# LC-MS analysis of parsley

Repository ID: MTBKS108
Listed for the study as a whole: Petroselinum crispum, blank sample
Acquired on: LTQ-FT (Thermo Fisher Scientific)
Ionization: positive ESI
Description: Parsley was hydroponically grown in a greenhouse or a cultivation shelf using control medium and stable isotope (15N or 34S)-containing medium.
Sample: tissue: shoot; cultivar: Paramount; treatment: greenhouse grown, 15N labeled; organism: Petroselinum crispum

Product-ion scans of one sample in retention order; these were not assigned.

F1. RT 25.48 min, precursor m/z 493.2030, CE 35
158.989, 5
177.062, 33
183.213, 22
311.337, 10
313.924, 7
317.259, 36
326.813, 5
331.112, 9
340.998, 29
352.910, 7
361.216, 13
447.679, 14
448.879, 8
475.295, 100

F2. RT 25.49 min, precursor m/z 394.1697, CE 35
146.847, 8
149.038, 14
150.062, 9
163.056, 8
179.131, 11
196.909, 100
214.998, 9
277.217, 9
333.887, 8
340.765, 15
359.219, 8
363.967, 8
376.160, 24
377.352, 8

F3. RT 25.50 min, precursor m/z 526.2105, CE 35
166.956, 19
318.950, 19
346.419, 41
351.183, 14
363.042, 17
364.383, 38
371.319, 21
378.013, 30
394.036, 100
421.883, 34
461.130, 21
504.726, 19
505.493, 16
508.111, 76

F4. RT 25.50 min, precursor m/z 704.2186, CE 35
219.068, 51
287.086, 28
302.940, 7
305.344, 9
329.203, 7
346.840, 16
364.983, 100
375.040, 7
414.941, 7
450.305, 10
451.012, 21
520.924, 37
538.810, 8
614.825, 7

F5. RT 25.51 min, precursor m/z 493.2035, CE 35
146.989, 35
177.134, 34
183.133, 100
297.223, 13
315.054, 23
331.346, 21
335.099, 13
341.019, 71
361.113, 44
377.375, 22
404.926, 21
451.759, 14
457.353, 17
475.110, 66

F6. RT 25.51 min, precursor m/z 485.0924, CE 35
337.110, 4
355.009, 100
467.246, 9

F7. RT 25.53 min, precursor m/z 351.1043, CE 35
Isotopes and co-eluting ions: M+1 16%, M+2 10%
120.985, 9
169.973, 13
187.141, 32
189.144, 36
228.983, 21
245.161, 9
261.272, 14
285.064, 9
287.344, 14
305.061, 17
307.301, 7
318.996, 68
331.946, 14
333.119, 100

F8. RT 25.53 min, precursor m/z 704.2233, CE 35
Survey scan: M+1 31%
201.113, 5
219.014, 50
269.011, 11
287.048, 15
305.186, 10
328.721, 19
347.121, 38
364.831, 100
415.041, 6
450.901, 24
520.717, 30
521.350, 11
632.648, 7
668.452, 17

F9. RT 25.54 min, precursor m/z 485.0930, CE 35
336.962, 4
355.025, 100
467.101, 8

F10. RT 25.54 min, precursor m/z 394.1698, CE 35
136.880, 11
158.148, 7
179.091, 25
181.212, 14
196.889, 100
214.022, 7
232.131, 13
336.245, 8
348.207, 12
350.028, 12
358.019, 22
358.854, 15
365.935, 13
376.117, 24

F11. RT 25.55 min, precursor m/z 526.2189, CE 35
267.800, 10
293.864, 21
344.146, 16
347.083, 9
364.316, 19
365.010, 8
393.813, 41
420.029, 39
428.016, 16
439.477, 47
446.219, 9
471.771, 13
490.140, 13
508.043, 100

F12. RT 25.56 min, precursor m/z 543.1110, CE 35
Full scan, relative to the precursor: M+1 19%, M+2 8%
233.019, 6
309.034, 12
319.159, 5
336.276, 16
337.046, 100
412.234, 16
413.075, 72
524.327, 3
525.124, 12

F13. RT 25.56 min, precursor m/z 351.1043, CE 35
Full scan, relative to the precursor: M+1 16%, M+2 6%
122.909, 11
189.151, 45
233.065, 11
243.936, 12
262.945, 11
294.355, 13
305.065, 26
307.209, 23
315.182, 17
319.131, 88
323.188, 11
332.334, 13
333.111, 100
342.310, 15

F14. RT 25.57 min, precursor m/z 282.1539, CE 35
85.024, 9
162.839, 6
199.803, 16
229.018, 100
235.970, 13
237.962, 7
240.084, 5
246.228, 19
247.000, 37
254.037, 5
259.009, 5
264.055, 15
265.007, 13
266.162, 5

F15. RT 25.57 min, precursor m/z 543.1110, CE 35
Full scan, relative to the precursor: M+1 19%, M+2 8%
233.006, 5
235.119, 4
311.027, 10
321.082, 5
336.946, 16
338.019, 17
339.035, 100
413.166, 8
414.341, 21
415.152, 72
469.195, 2
526.216, 2
527.177, 17

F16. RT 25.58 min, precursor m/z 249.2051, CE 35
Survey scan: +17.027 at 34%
100.884, 4
114.936, 33
116.926, 11
122.936, 4
150.931, 5
172.996, 100
175.024, 11
189.015, 7
193.175, 9
203.055, 13
207.099, 4
220.983, 9
231.035, 52
240.254, 6

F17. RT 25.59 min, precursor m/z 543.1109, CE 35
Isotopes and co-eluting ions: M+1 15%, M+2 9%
233.050, 6
309.056, 11
319.150, 4
336.259, 16
337.023, 100
412.251, 17
413.035, 70
525.080, 11

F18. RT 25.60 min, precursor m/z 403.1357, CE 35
222.990, 14
241.106, 88
259.200, 13
267.244, 12
271.135, 13
285.239, 13
293.171, 13
295.108, 14
299.052, 13
315.057, 15
357.148, 19
367.307, 32
384.386, 14
385.177, 100

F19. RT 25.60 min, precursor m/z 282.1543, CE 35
107.063, 6
162.907, 5
174.012, 16
199.939, 40
217.915, 5
228.896, 100
236.136, 19
238.070, 8
240.252, 7
240.957, 7
253.966, 8
264.161, 12
265.128, 10
266.020, 24

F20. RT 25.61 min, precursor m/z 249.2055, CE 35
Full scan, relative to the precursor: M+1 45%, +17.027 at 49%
100.938, 6
114.970, 31
116.881, 13
123.001, 7
126.895, 3
151.107, 8
172.943, 100
189.011, 3
193.098, 4
203.076, 19
207.189, 6
221.030, 6
231.052, 49
239.914, 7

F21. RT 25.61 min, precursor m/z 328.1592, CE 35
148.061, 9
148.940, 53
166.025, 7
251.103, 9
251.980, 11
269.226, 12
283.226, 16
286.965, 7
292.067, 7
292.909, 60
309.240, 49
310.171, 86
310.858, 100
313.201, 6

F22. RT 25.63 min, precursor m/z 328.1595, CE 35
120.906, 11
148.039, 9
148.898, 54
199.084, 5
230.136, 6
251.227, 11
252.148, 14
269.045, 13
271.267, 5
281.207, 6
283.222, 18
292.699, 46
310.376, 100
311.059, 32

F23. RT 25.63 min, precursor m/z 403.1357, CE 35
195.109, 9
216.147, 14
223.135, 15
241.209, 62
271.209, 16
305.107, 10
315.147, 9
328.982, 10
337.924, 15
340.264, 69
341.169, 13
367.383, 17
373.096, 14
385.199, 100

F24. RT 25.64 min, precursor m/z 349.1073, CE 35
151.009, 3
169.007, 7
170.031, 2
187.101, 12
209.083, 5
227.029, 100
261.005, 3
331.153, 6

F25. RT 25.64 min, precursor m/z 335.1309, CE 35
154.942, 3
173.073, 100
289.135, 3
317.065, 9
325.708, 2

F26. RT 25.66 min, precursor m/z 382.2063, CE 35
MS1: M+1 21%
166.093, 12
174.798, 24
215.965, 9
222.108, 9
233.999, 9
271.315, 11
284.187, 17
292.157, 9
337.288, 16
346.177, 12
347.055, 10
352.083, 10
364.100, 100
365.258, 11

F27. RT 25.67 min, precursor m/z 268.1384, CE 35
88.941, 14
135.937, 31
150.013, 14
151.072, 10
172.126, 8
196.967, 18
223.936, 18
226.853, 22
233.111, 51
240.124, 9
249.086, 12
250.271, 100
250.982, 97
259.187, 22

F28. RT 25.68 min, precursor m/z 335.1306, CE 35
173.090, 100
289.167, 2
316.981, 11

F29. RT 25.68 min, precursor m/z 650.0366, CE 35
319.377, 26
362.348, 42
371.184, 26
452.189, 34
476.361, 20
495.798, 24
515.026, 15
519.306, 24
530.252, 29
589.217, 54
595.143, 15
617.104, 19
631.749, 100
632.521, 18

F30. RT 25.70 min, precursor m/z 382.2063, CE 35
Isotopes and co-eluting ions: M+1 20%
166.930, 61
252.136, 57
258.310, 30
286.115, 32
292.814, 34
321.309, 34
322.996, 31
336.899, 47
337.980, 37
345.976, 27
348.259, 35
364.278, 100
365.058, 28
373.053, 82
